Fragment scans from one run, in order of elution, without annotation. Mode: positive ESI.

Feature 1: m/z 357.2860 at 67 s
strong (>30%): 114.0916 227.1754 244.2017 340.2588 357.2858
medium (5-30%): 96.0812 113.1076 131.1180 209.1648 226.1907 322.2490 339.2759
weak (<5%): 228.1792

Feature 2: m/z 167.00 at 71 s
strong (>30%): 134.9198 142.9669 157.0109
medium (5-30%): 61.0113 71.9300 78.0140 79.0217 88.9530 90.9481 116.9093 120.0811 139.0004 141.0160 143.9668 152.9302
weak (<5%): 72.9376 89.9403 97.0079 102.9481 105.9631 107.0857 123.0056 123.0441 149.0232 149.0596

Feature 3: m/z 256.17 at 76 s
strong (>30%): 134.9562 150.9511 152.9666 178.9460 238.1548
medium (5-30%): 61.0113 118.9428 133.9596 138.1028 168.9617 178.1338 196.9565 206.1283 224.1392
weak (<5%): 72.9376 89.9402 90.9481 164.1184 166.0974 177.9491 180.1136 239.1572

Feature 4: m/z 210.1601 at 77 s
strong (>30%): 210.1600
medium (5-30%): 126.1027
weak (<5%): 84.0561 84.0813 112.0760 127.1063 154.0975 166.1340 192.1496

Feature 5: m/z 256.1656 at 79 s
strong (>30%): 184.1080 210.1237 225.1471 256.1655
medium (5-30%): 150.1026 166.0976 166.1337 198.1234 224.1393 226.1507 238.1554
weak (<5%): 57.0454 65.0088 83.0733 124.0869 134.9562 149.0948 154.0975 164.0820 164.1178 165.0897 167.1055 179.1417 185.1115 192.1133 197.1157 207.1361 211.1267

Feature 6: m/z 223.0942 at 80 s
strong (>30%): 62.0192 223.0943
medium (5-30%): 55.9352 61.0114 71.9299 72.9378 90.9481 105.9175 118.9250 134.9568 150.9508 151.9591 155.9743 164.1185 178.9462 196.9569
weak (<5%): 78.0141 87.9067 89.9404 93.0703 95.0859 124.0870 133.9484 134.9197 135.9274 136.9355 165.0545 177.9562

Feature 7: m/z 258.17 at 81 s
strong (>30%): 185.1117 211.1271 226.1504 258.1709
medium (5-30%): 166.1338 167.1376 184.1081 186.1131 197.9743 198.1198 210.1237 212.1291 225.1440 227.1526
weak (<5%): 101.9502 134.9561 151.1061 154.0978 155.1016 165.1229 166.0967 167.1020 179.9641 197.1154 199.1258 224.1389 234.9518 239.1588

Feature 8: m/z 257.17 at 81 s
strong (>30%): 184.1081 210.1237 225.1471
medium (5-30%): 166.1339 185.1117 197.1159 211.1271 224.1393 226.1505 257.1686
weak (<5%): 57.0454 124.0872 134.9562 150.1027 154.0976 164.1182 165.1261 166.0975 198.1225 238.1551

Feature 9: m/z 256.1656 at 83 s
strong (>30%): 184.1081 210.1237 225.1472 256.1655
medium (5-30%): 150.1029 166.0976 166.1341 197.1163 198.1230 224.1395
weak (<5%): 57.0453 124.0870 134.9560 149.0947 154.0975 164.1181 167.1057 192.1137 211.1271 226.1507 238.1543

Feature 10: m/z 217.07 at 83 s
strong (>30%): 157.0110 217.0688
medium (5-30%): 61.0114 139.0003 188.0706
weak (<5%): 174.9856

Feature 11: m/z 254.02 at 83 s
strong (>30%): 180.1132 222.1238
medium (5-30%): 61.0111 132.9608 148.9557 156.0770 176.9117 176.9513 179.1052 194.1292 194.9214 208.1074 223.1296 236.1393 254.0216
weak (<5%): 56.9672 74.9949 160.9145 165.1147

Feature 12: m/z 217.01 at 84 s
strong (>30%): 157.0110
medium (5-30%): 61.0114 139.0004
weak (<5%): 188.0707 199.0034

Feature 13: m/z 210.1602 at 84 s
strong (>30%): 210.1602
medium (5-30%): 126.1028 166.1340
weak (<5%): 84.0562 84.0813 109.0762 110.0717 127.1066 154.0976 187.9162 192.1494 194.1290

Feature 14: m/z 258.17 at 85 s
strong (>30%): 185.1117 211.1271 226.1504 258.1708
medium (5-30%): 166.1336 167.1376 184.1081 186.1132 197.9748 198.1192 210.1236 212.1291 225.1440 227.1524
weak (<5%): 101.9502 119.9610 124.0876 134.9566 150.9516 154.0973 155.1019 165.1228 179.9641 197.1160 224.1393 234.9518

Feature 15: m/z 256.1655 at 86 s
strong (>30%): 184.1080 210.1237 225.1470 256.1654
medium (5-30%): 166.1340 197.1159 211.1272 224.1393 226.1510
weak (<5%): 134.9561 154.0975 164.1180 165.1261 185.1115

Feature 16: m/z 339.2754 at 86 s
strong (>30%): 339.2753
medium (5-30%): 96.0811 114.0915 227.1754
weak (<5%): 61.0112 64.9586 69.0704 113.1076 115.0951 131.1180 173.8489 209.1649 226.1915 228.1788 322.2510

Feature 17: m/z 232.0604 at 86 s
strong (>30%): 214.0498 232.0603
medium (5-30%): 186.0549 215.0531
weak (<5%): 158.0601 204.0660

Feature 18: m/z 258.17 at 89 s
strong (>30%): 184.1081 185.1118 211.1271 226.1505
medium (5-30%): 101.9504 167.1377 186.1133 197.9746 198.1193 210.1237 212.1292 225.1442 227.1526 258.1709
weak (<5%): 65.0176 134.9568 154.0984 155.1019 166.1339 179.9642 197.1159 224.1393 234.9515

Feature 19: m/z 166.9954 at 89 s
strong (>30%): 134.9198 142.9669 157.0110
medium (5-30%): 61.0114 71.9299 79.0218 88.9529 90.9481 116.9092 139.0005 141.0161 143.9671 149.0233 152.9303 166.9952
weak (<5%): 72.9377 78.0139 81.0703 93.0704 97.0079 107.0858 115.9644 120.0810 121.1013 149.0962

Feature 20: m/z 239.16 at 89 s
strong (>30%): 192.1131 207.1366
medium (5-30%): 166.0975 193.1168 206.1288 208.1403 239.1583
weak (<5%): 83.0494 110.0716 124.0873 156.1133 164.1184 167.1016 176.1181 179.1051

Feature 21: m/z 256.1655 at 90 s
strong (>30%): 184.1081 210.1237 225.1471 256.1654
medium (5-30%): 134.9565 166.1339 197.1166 211.1276 224.1391 226.1508
weak (<5%): 154.0973 185.1113

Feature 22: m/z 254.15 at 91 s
strong (>30%): 194.1288 254.1497
medium (5-30%): 84.0813 166.1339 180.1125 222.1236
weak (<5%): 126.1028 195.1322 236.1399

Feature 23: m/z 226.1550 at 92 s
strong (>30%): 195.1366 226.1549
medium (5-30%): 57.0454 142.0973 166.0083 180.1131 194.1289 208.1442
weak (<5%): 58.0656 62.0191 64.0148 64.9000 124.0872 138.0127 139.0088 147.9964 148.9930 152.1184 154.0970 165.0067 166.1337 167.0041 167.0712 167.1419 168.1128 196.1402 203.9385 209.1510

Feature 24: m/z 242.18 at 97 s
strong (>30%): 169.1169 195.1324 210.1557
medium (5-30%): 168.1133 170.1192 182.1248 194.1290 196.1345 209.1492 211.1585
weak (<5%): 181.1208 208.1449

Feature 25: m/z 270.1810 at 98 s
strong (>30%): 164.1183 180.1132 238.1550
medium (5-30%): 176.1184 178.1342 191.1423 196.1443 198.1240 206.1287 224.1392 239.1609 252.1707 270.1807
weak (<5%): 65.9706 150.1032 165.0899 181.1165

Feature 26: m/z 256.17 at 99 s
strong (>30%): 134.9564 150.9514 178.9462 184.1083 196.9569 210.1240 225.1474
medium (5-30%): 133.9594 152.9669 168.9619 198.1227 224.1393 238.1556
weak (<5%): 57.0707 61.0115 72.9378 89.9405 90.9485 99.0811 133.0650 164.1189 166.0981 166.1339 178.1341 196.9189 197.9753 206.1285 226.1514

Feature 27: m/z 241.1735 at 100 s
strong (>30%): 168.1133 194.1290 209.1523 241.1740
medium (5-30%): 169.1170 181.1211 195.1325 208.1446 210.1559
weak (<5%): 110.0714 124.0872 125.0954

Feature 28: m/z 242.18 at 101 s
strong (>30%): 169.1169 195.1324 210.1557
medium (5-30%): 84.9602 168.1132 170.1195 182.1244 194.1289 196.1347 209.1490 211.1586
weak (<5%): 181.1211 210.1230

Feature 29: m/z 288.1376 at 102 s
strong (>30%): 204.0801 232.0751 270.1267
medium (5-30%): 64.0436 64.0472 85.0402 176.1179 288.1384
weak (<5%): 84.0812 191.1414 205.0833 251.1390 271.1293

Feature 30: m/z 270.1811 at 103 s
strong (>30%): 101.0600 149.0949 150.1026 180.1131 198.1236 224.1392 239.1625 270.1810
medium (5-30%): 122.0842 134.0718 148.0869 151.1065 164.1180 166.0973 166.1338 178.0976 179.1052 181.1172 190.1341 192.1492 199.1272 206.1287 207.1330 221.1519 225.1425 238.1549 240.1660 252.1715

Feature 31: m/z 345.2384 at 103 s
strong (>30%): 114.0916 228.1593
medium (5-30%): 96.0811 115.0951 132.1020 227.1750 245.1857 327.2277
weak (<5%): 55.0549 65.0167 65.0205 69.0704 101.0598 115.0757

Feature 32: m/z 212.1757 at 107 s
strong (>30%): 126.1026 144.1131 212.1756
medium (5-30%): 60.0563 69.0704 84.0560 93.0702 107.0857 194.1651
weak (<5%): 88.0761 127.1065

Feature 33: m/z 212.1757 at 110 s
strong (>30%): 60.0563 69.0705 126.1027 144.1132 212.1757
medium (5-30%): 55.0548 64.9020 83.0859 84.0561 88.0761 93.0703 95.0863 107.0495 107.0856 111.0806 157.0859 167.0701 175.0962 188.9251 194.1655
weak (<5%): 64.8984 79.0547 84.0811 85.0653 86.0966 119.0605 128.1185 139.0756

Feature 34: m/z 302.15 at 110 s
strong (>30%): 99.0808 244.1111 302.1531
medium (5-30%): 62.0191 204.0800 218.0965
weak (<5%): 71.9297 72.9376 161.9435 168.1133 182.1284 194.1283 208.1445 223.9438 245.1140 247.0266 270.1274

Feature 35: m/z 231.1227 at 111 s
strong (>30%): 83.0860 111.0807
medium (5-30%): 55.0549 57.0342 69.0705 84.0893 129.0909 139.0750 157.0859 175.0964
weak (<5%): 61.0112 93.0701 95.0857 121.0650 231.1228

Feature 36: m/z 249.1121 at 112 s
strong (>30%): 131.0855 159.0804 187.0753 204.0780 249.1119
medium (5-30%): 128.0620 129.0699 133.0644 141.0700 143.0853 144.0568 145.0648 157.0648 160.0835 161.0960 169.0761 170.0721 171.0803 173.0601 188.0811 188.9251 189.0909 199.0753 205.0849 216.0781 219.1008 221.1168 231.1012

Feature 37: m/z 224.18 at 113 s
strong (>30%): 177.1218 192.1452
medium (5-30%): 62.0192 150.1026 151.1064 176.1183 178.1255 191.1403
weak (<5%): 165.0068 193.1489

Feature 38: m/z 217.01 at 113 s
strong (>30%): 157.0110
medium (5-30%): 61.0114 114.0916 115.0951 139.0002
weak (<5%): 65.0449 79.0217 174.9851 217.0136

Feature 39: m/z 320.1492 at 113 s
strong (>30%): 248.0917 260.1280
medium (5-30%): 249.0950 262.1073 274.1436 302.1385 320.1492
weak (<5%): 232.0966 246.0760 261.1316

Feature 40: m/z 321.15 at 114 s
strong (>30%): 248.0918 260.1281
medium (5-30%): 249.0951 261.1313 262.1075 274.1436 321.1525
weak (<5%): 232.0967 246.0764 263.1108 275.1468 302.1388 303.1416

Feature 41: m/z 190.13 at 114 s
strong (>30%): 176.1180
medium (5-30%): 150.1024 190.1337
weak (<5%): 123.0917 148.0868

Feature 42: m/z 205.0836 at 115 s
strong (>30%): 205.0844
medium (5-30%): 84.9604
weak (<5%): 162.9726 176.0716 177.0788 182.9147 184.8853 190.0506 197.9626

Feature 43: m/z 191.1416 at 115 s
strong (>30%): 176.1185
medium (5-30%): 150.1028 177.1220 191.1417
weak (<5%): 123.0913

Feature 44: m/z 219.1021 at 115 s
strong (>30%): 174.0677 189.0911 201.0911 219.1017
medium (5-30%): 129.0701 131.0857 141.0699 157.0649 158.0727 159.0806 169.0648 170.0729 175.0750 186.0676 190.0944 191.1068
weak (<5%): 132.0892 137.0598 144.0569 159.0068 160.0518 160.0842 161.0962 187.0738 188.0834 202.0943

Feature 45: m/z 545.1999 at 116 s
strong (>30%): 545.1997
medium (5-30%): 101.8606 136.0003 307.7294 334.0483

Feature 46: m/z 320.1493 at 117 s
strong (>30%): 248.0917
medium (5-30%): 249.0948 260.1281 274.1435 302.1385 320.1491
weak (<5%): 246.0766 261.1315 262.1079

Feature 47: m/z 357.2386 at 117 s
strong (>30%): 114.0916
medium (5-30%): 85.0653 96.0811 113.0600 132.1020 190.1227 208.1332 227.1752 228.1594 245.1859
weak (<5%): 69.0704 112.0758 113.1077 115.0758 115.0950 166.1226 207.1496

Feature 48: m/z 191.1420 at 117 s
strong (>30%): 176.1183
medium (5-30%): 61.0113 150.1026 177.1226 191.1421
weak (<5%): 105.9630 107.0858 121.1014 123.0795 123.0923 146.9462 149.0963 150.9509

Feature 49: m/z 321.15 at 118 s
strong (>30%): 248.0917
medium (5-30%): 249.0951 260.1279 261.1307 274.1440 302.1389 321.1529
weak (<5%): 65.0014 232.0968 246.0760 250.0967 262.1080 275.1463 303.1422

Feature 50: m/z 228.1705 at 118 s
strong (>30%): 126.1027 196.1445 228.1707
medium (5-30%): 58.0657 60.0563 72.0562 99.0808 109.1016 197.1475
weak (<5%): 81.0702 93.0703 107.0856 109.0651 110.0715 114.0914 127.1061 133.1011 150.1280 151.1116 158.1289 210.1601

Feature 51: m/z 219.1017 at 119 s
strong (>30%): 174.0675 189.0910 201.0909 219.1015
medium (5-30%): 129.0699 131.0856 134.9561 141.0699 157.0647 158.0728 159.0065 159.0804 169.0645 170.0722 175.0752 186.0674 190.0941 191.1065 192.9624
weak (<5%): 61.0112 137.0598 150.9510 157.0113 160.0521 161.0960 163.0755 188.0831 202.0942

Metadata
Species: Euphorbiaceae
Instrument: Q-Exactive Plus
Preparation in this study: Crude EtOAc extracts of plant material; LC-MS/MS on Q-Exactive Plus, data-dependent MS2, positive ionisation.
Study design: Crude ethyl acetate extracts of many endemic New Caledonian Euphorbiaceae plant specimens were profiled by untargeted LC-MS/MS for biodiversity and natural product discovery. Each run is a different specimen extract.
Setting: New Caledonia
Method: Q-Exactive Plus, ddMS2, positive mode
Material: plant crude extract
Extract: ethyl acetate
Data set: New Caledonian Euphorbiaceae part2
Accession: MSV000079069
